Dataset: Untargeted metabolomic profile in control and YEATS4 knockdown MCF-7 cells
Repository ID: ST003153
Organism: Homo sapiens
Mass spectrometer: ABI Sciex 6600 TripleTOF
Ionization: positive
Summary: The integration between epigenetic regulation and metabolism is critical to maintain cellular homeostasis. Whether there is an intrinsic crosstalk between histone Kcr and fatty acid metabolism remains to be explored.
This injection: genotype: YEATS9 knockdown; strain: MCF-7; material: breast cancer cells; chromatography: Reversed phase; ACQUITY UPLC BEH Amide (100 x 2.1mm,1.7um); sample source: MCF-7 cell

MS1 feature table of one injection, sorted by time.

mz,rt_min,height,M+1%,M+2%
427.265,0.52,3.5e3,-,-
327.018,0.52,2.7e3,-,-
244.199,0.54,1.5e4,-,-
209.160,0.54,1.5e4,-,-
511.334,0.54,1.3e4,53,-
447.278,0.54,1.2e4,-,-
661.556,0.54,1.1e4,39,-
292.213,0.54,1.1e4,-,-
465.326,0.54,9.6e3,-,-
321.327,0.54,7.5e3,-,-
173.138,0.54,7.0e3,-,-
493.357,0.54,6.0e3,-,-
198.192,0.54,5.3e3,-,-
163.153,0.54,3.3e3,-,-
713.621,0.54,2.0e3,-,-
495.334,0.54,2.0e3,-,-
265.262,0.55,1.5e4,-,-
354.350,0.55,1.4e4,-,-
414.339,0.55,1.3e4,-,-
275.184,0.55,7.1e3,-,-
208.176,0.55,6.6e3,-,-
217.115,0.55,5.0e3,-,-
368.329,0.55,3.8e3,-,-
488.307,0.55,3.7e3,-,-
142.127,0.55,3.7e3,-,-
184.176,0.55,3.7e3,-,-
133.104,0.55,3.1e3,-,-
406.251,0.55,2.0e3,-,-
506.434,0.55,2.0e3,-,-
352.333,0.56,1.0e4,-,-
417.355,0.56,5.7e3,-,-
261.231,0.56,3.1e3,-,-
156.143,0.56,3.0e3,-,-
324.177,0.56,2.9e3,-,-
149.136,0.56,2.6e3,-,-
272.979,0.56,2.5e3,-,-
427.373,0.56,2.5e3,-,-
475.158,0.56,2.4e3,-,-
125.099,0.56,2.1e3,-,-
463.348,0.57,1.4e4,32,-
278.257,0.57,1.2e4,-,-
449.366,0.57,6.4e3,-,-
367.349,0.57,6.1e3,-,-
348.304,0.57,4.7e3,-,-
441.390,0.57,4.5e3,-,-
314.318,0.57,4.4e3,-,-
381.331,0.57,3.1e3,-,-
102.935,0.57,2.5e3,-,-
325.304,0.57,2.4e3,-,-
539.181,0.57,1.7e3,-,-
684.240,0.57,1.7e3,-,-
223.987,0.57,1.7e3,-,-
482.423,0.58,1.5e4,-,-
254.257,0.58,1.3e4,-,-
308.307,0.58,1.1e4,-,-
496.443,0.58,9.7e3,-,-
135.085,0.58,8.6e3,-,-
295.129,0.58,7.9e3,-,-
268.273,0.58,5.3e3,-,-
457.420,0.58,4.1e3,-,-
306.290,0.58,2.1e3,-,-
684.228,0.58,2.0e3,-,-
281.113,0.59,1.5e4,-,-
369.183,0.59,1.1e4,-,-
409.294,0.59,7.3e3,-,-
370.346,0.59,6.8e3,-,-
242.220,0.59,3.2e3,-,-
95.088,0.59,2.9e3,-,-
129.059,0.59,2.6e3,-,-
81.071,0.59,1.4e3,-,-
924.580,0.60,1.1e4,50,27
175.153,0.60,9.7e3,-,-
180.107,0.60,9.6e3,-,-
298.146,0.60,9.2e3,-,-
905.513,0.60,8.3e3,50,-
281.277,0.60,7.7e3,-,-
695.534,0.60,5.7e3,-,-
922.561,0.60,4.7e3,66,-
214.187,0.60,4.2e3,-,-
350.318,0.60,3.5e3,-,-
560.438,0.60,3.5e3,-,-
938.555,0.60,3.1e3,59,-
324.301,0.61,6.6e3,-,-
200.171,0.61,5.5e3,-,-
940.574,0.61,5.0e3,55,-
860.583,0.61,4.0e3,54,-
291.254,0.61,3.9e3,-,-
888.612,0.61,3.8e3,-,-
183.144,0.61,3.0e3,-,-
384.112,0.61,2.2e3,-,-
897.602,0.61,2.1e3,-,-
914.626,0.61,1.6e3,-,-
512.436,0.63,1.5e4,-,-
415.336,0.63,1.1e4,37,-
372.362,0.63,9.1e3,-,-
122.099,0.63,7.0e3,-,-
862.596,0.63,4.1e3,61,-
841.537,0.63,4.0e3,61,-
894.579,0.63,3.6e3,54,-
892.566,0.63,3.1e3,-,-
847.580,0.63,2.9e3,50,-
893.567,0.63,2.9e3,-,-
864.607,0.63,2.4e3,-,-
359.272,0.64,1.3e4,26,-
819.552,0.64,1.1e4,-,-
836.577,0.64,9.3e3,62,-
878.591,0.64,7.1e3,63,34
825.541,0.64,4.7e3,59,-
876.576,0.64,3.5e3,57,-
866.546,0.64,3.3e3,-,-
351.302,0.64,2.9e3,-,-
327.302,0.64,2.7e3,-,-
834.557,0.64,2.6e3,64,-
521.286,0.64,2.2e3,-,-
829.571,0.64,1.8e3,-,-
1002.617,0.64,1.6e3,-,-
928.601,0.64,1.6e3,58,54
269.235,0.64,1.4e3,-,-
144.085,0.64,1.4e3,-,-
335.272,0.65,1.1e4,27,-
795.551,0.65,1.0e4,42,-
812.578,0.65,8.8e3,58,-
227.183,0.65,7.9e3,-,-
815.518,0.65,5.2e3,56,-
251.195,0.65,5.0e3,-,-
353.318,0.65,4.4e3,-,-
827.555,0.65,3.9e3,50,-
817.531,0.65,3.7e3,58,-
799.583,0.65,2.2e3,-,-
809.552,0.65,1.8e3,-,-
219.121,0.66,1.5e4,-,-
285.253,0.66,1.3e4,-,-
614.509,0.66,1.3e4,-,-
775.525,0.66,1.3e4,54,-
430.312,0.66,7.9e3,-,-
777.537,0.66,7.6e3,49,-
801.539,0.66,7.3e3,50,-
797.566,0.66,4.4e3,54,-
342.314,0.66,4.1e3,-,-
758.516,0.66,3.1e3,-,-
767.519,0.66,2.8e3,65,-
773.560,0.66,2.7e3,-,-
210.192,0.66,2.4e3,-,-
194.123,0.66,1.4e3,-,-
600.495,0.67,1.1e4,-,-
107.051,0.67,8.0e3,-,-
711.522,0.67,5.5e3,69,-
283.237,0.67,4.9e3,-,-
737.544,0.67,4.8e3,-,-
759.531,0.67,4.7e3,-,-
620.463,0.67,4.6e3,-,-
779.556,0.67,3.7e3,39,-
771.545,0.67,3.5e3,-,-
783.532,0.67,3.4e3,-,-
755.554,0.67,3.2e3,-,-
736.540,0.67,3.1e3,-,-
721.534,0.67,3.0e3,-,-
762.555,0.67,3.0e3,-,-
658.534,0.68,1.5e4,-,-
74.062,0.68,1.4e4,-,-
300.298,0.68,9.2e3,-,-
243.192,0.68,8.8e3,-,-
287.421,0.68,8.1e3,-,-
368.333,0.68,6.1e3,-,-
769.531,0.68,6.1e3,-,-
739.562,0.68,3.9e3,55,-
486.378,0.68,3.7e3,-,-
743.521,0.68,3.6e3,-,-
741.501,0.68,3.3e3,-,-
537.190,0.68,3.0e3,-,-
730.539,0.68,2.9e3,-,-
303.243,0.68,2.9e3,-,-
383.274,0.68,2.9e3,-,-
720.530,0.68,2.3e3,-,-
247.103,0.68,2.3e3,-,-
147.085,0.68,1.5e3,-,-
428.334,0.69,9.4e3,-,-
235.189,0.69,9.3e3,-,-
675.559,0.69,7.1e3,-,-
374.246,0.69,6.9e3,-,-
697.544,0.69,6.4e3,-,-
666.535,0.69,6.4e3,-,-
238.188,0.69,6.1e3,-,-
664.488,0.69,5.6e3,-,-
653.571,0.69,5.3e3,-,-
157.081,0.69,4.7e3,-,-
263.248,0.69,4.5e3,-,-
685.230,0.69,3.0e3,-,-
121.104,0.69,2.4e3,-,-
701.569,0.69,2.4e3,-,-
241.012,0.69,1.9e3,-,-
292.239,0.69,1.9e3,-,-
531.428,0.69,1.5e3,-,-
296.270,0.70,9.1e3,-,-
265.012,0.70,6.7e3,-,-
167.039,0.70,5.7e3,-,-
183.098,0.70,5.3e3,-,-
250.996,0.70,5.0e3,-,-
391.299,0.70,4.4e3,-,-
309.255,0.70,4.4e3,-,-
673.546,0.70,4.3e3,-,-
663.482,0.70,3.5e3,-,-
268.236,0.70,2.7e3,-,-
156.143,0.70,2.3e3,-,-
256.236,0.70,2.0e3,-,-
223.984,0.70,1.5e3,-,-
515.433,0.70,1.5e3,-,-
609.516,0.70,1.5e3,-,-
555.532,0.71,1.2e4,-,-
695.530,0.71,7.6e3,-,-
615.402,0.71,5.7e3,-,-
647.527,0.71,4.7e3,-,-
329.263,0.71,4.3e3,-,-
86.099,0.71,2.4e3,-,-
159.096,0.71,1.7e3,-,-
621.511,0.73,1.4e4,-,-
180.109,0.73,1.2e4,-,-
597.515,0.73,1.1e4,45,-
651.559,0.73,1.1e4,40,-
627.560,0.73,6.8e3,-,-
174.084,0.73,6.3e3,-,-
797.570,0.73,4.5e3,-,-
88.078,0.73,2.9e3,-,-
91.056,0.73,2.4e3,-,-
414.322,0.73,1.9e3,-,-
589.386,0.73,1.8e3,-,-
573.511,0.74,1.5e4,-,-
597.509,0.74,1.1e4,47,-
771.547,0.74,8.0e3,41,-
738.555,0.74,4.1e3,-,-
595.499,0.74,2.5e3,-,-
329.018,0.74,2.4e3,-,-
166.091,0.74,1.5e3,-,-
345.279,0.75,1.4e4,-,-
146.064,0.75,5.7e3,-,-
429.319,0.75,5.3e3,-,-
811.597,0.75,4.7e3,-,-
72.082,0.75,1.9e3,-,-
208.177,0.77,1.1e4,-,-
200.153,0.77,7.7e3,-,-
81.047,0.77,4.5e3,-,-
98.986,0.77,3.2e3,-,-
132.048,0.78,1.0e4,-,-
158.065,0.78,9.6e3,-,-
84.046,0.78,5.6e3,-,-
111.058,0.78,4.0e3,-,-
145.081,0.78,2.0e3,-,-
116.074,0.78,1.9e3,-,-
213.168,0.78,1.6e3,-,-
421.335,0.78,1.5e3,-,-
882.637,0.79,1.0e4,53,-
852.591,0.79,3.1e3,-,-
124.091,0.79,2.0e3,-,-
218.100,0.79,1.4e3,-,-
856.620,0.80,1.4e4,40,-
828.585,0.80,1.3e4,48,-
820.620,0.80,1.1e4,63,-
818.602,0.80,1.0e4,57,-
855.607,0.80,9.7e3,-,-
910.667,0.80,9.4e3,52,-
908.656,0.80,8.8e3,64,-
858.634,0.80,8.4e3,-,-
814.662,0.80,8.4e3,-,-
848.654,0.80,7.5e3,40,-
912.682,0.80,6.4e3,57,48
826.576,0.80,4.9e3,33,-
850.663,0.80,4.5e3,-,-
938.700,0.80,4.3e3,47,-
878.607,0.80,3.9e3,59,-
880.620,0.80,3.8e3,-,-
940.713,0.80,3.4e3,-,-
853.594,0.80,2.7e3,-,-
846.635,0.80,2.5e3,-,-
936.692,0.80,2.5e3,65,-
906.633,0.80,2.2e3,-,-
843.610,0.80,2.2e3,-,-
286.118,0.80,2.0e3,-,-
802.571,0.81,1.0e4,-,-
822.635,0.81,8.8e3,56,-
776.555,0.81,6.1e3,61,-
649.554,0.81,5.8e3,-,-
230.256,0.81,5.6e3,-,-
800.651,0.81,4.6e3,-,-
801.649,0.81,4.0e3,-,-
756.272,0.81,3.6e3,-,-
336.178,0.81,2.9e3,-,-
816.625,0.81,2.3e3,-,-
328.224,0.81,2.2e3,-,-
261.273,0.81,1.6e3,-,-
748.609,0.82,1.2e4,36,-
743.570,0.82,6.7e3,-,-
537.185,0.82,4.7e3,-,-
881.630,0.82,4.0e3,-,-
712.520,0.82,3.8e3,-,-
363.343,0.82,3.7e3,-,-
879.627,0.82,2.8e3,-,-
844.620,0.82,2.2e3,-,-
477.365,0.82,2.0e3,-,-
751.541,0.82,1.6e3,-,-
742.569,0.83,8.2e3,-,-
729.552,0.83,5.9e3,-,-
265.125,0.83,4.7e3,-,-
710.507,0.83,2.2e3,-,-
100.938,0.83,1.6e3,-,-
265.121,0.84,5.3e3,-,-
371.329,0.87,2.9e3,-,-
96.047,0.88,1.3e4,7,-
105.047,0.88,8.6e3,-,-
106.031,0.88,8.3e3,-,-
122.689,0.88,8.2e3,-,-
498.327,0.88,5.1e3,45,-
575.523,0.88,2.9e3,-,-
881.624,0.88,1.4e3,-,-
230.100,0.89,3.6e3,-,-
499.325,0.89,2.0e3,-,-
539.186,0.89,1.6e3,-,-
332.332,0.90,2.0e3,-,-
758.255,0.90,1.6e3,-,-
664.484,0.90,1.6e3,-,-
537.188,0.91,4.6e3,-,-
536.187,0.92,7.0e3,-,-
610.209,0.92,5.3e3,-,-
286.322,0.92,4.7e3,-,-
684.231,0.92,2.2e3,-,-
195.129,0.93,3.6e3,-,-
538.184,0.93,3.1e3,-,-
83.012,0.93,2.9e3,-,-
144.085,0.93,1.9e3,-,-
417.351,0.93,1.5e3,-,-
163.138,0.93,1.4e3,-,-
108.059,0.94,7.5e3,-,-
327.020,0.94,2.2e3,-,-
265.015,0.94,2.1e3,-,-
79.023,0.95,3.3e3,-,-
470.402,0.95,2.8e3,-,-
171.156,0.95,1.5e3,-,-
142.127,0.95,1.4e3,-,-
218.219,0.96,1.2e4,12,-
279.103,0.96,6.6e3,-,-
262.247,0.96,4.9e3,24,-
100.078,0.96,4.0e3,-,-
130.069,0.97,9.0e3,-,-
612.207,0.97,2.1e3,-,-
299.288,0.97,2.1e3,-,-
306.275,0.98,2.0e3,-,-
310.214,0.98,1.8e3,-,-
268.272,0.98,1.6e3,-,-
133.090,0.98,1.6e3,-,-
169.139,0.99,3.1e3,-,-
611.210,0.99,3.1e3,-,-
613.206,0.99,1.7e3,-,-
280.274,1.00,7.8e3,23,-
239.157,1.00,5.2e3,-,-
330.350,1.00,1.8e3,24,-
298.285,1.01,8.4e3,-,-
280.106,1.01,2.1e3,-,-
151.102,1.01,1.5e3,-,-
258.231,1.04,9.9e3,-,-
882.644,1.06,2.4e3,-,-
265.012,1.06,1.6e3,-,-
158.064,1.07,2.6e3,-,-
120.069,1.07,2.0e3,-,-
848.648,1.07,1.4e3,-,-
254.257,1.08,3.1e3,-,-
272.269,1.08,2.2e3,30,-
283.186,1.09,4.1e3,18,-
221.100,1.09,1.8e3,-,-
830.599,1.11,5.2e3,-,-
864.680,1.11,3.1e3,-,-
273.449,1.11,2.2e3,-,-
332.328,1.11,2.1e3,-,-
801.573,1.11,1.6e3,-,-
730.328,1.11,1.5e3,-,-
206.144,1.12,3.2e3,-,-
256.274,1.12,2.8e3,-,-
247.165,1.12,1.5e3,-,-
715.539,1.13,1.5e3,-,-
211.105,1.14,2.2e3,-,-
310.215,1.14,1.4e3,-,-
318.313,1.15,1.4e4,25,4
258.169,1.15,3.0e3,-,-
227.183,1.16,2.1e3,-,-
356.080,1.17,1.5e3,-,-
130.090,1.18,1.2e4,-,-
70.067,1.20,4.5e3,-,-
882.638,1.20,3.1e3,-,-
244.272,1.20,2.5e3,24,-
355.076,1.21,4.7e3,-,-
327.213,1.21,2.5e3,-,-
344.240,1.22,4.5e3,-,-
217.114,1.26,3.2e3,-,-
242.291,1.26,2.5e3,-,-
206.146,1.27,2.6e3,-,-
371.330,1.27,2.2e3,-,-
857.625,1.31,2.3e3,-,-
577.541,1.31,2.1e3,-,-
300.212,1.31,2.0e3,-,-
281.116,1.33,1.7e3,27,-
214.261,1.36,3.5e3,20,-
218.219,1.37,2.4e3,-,-
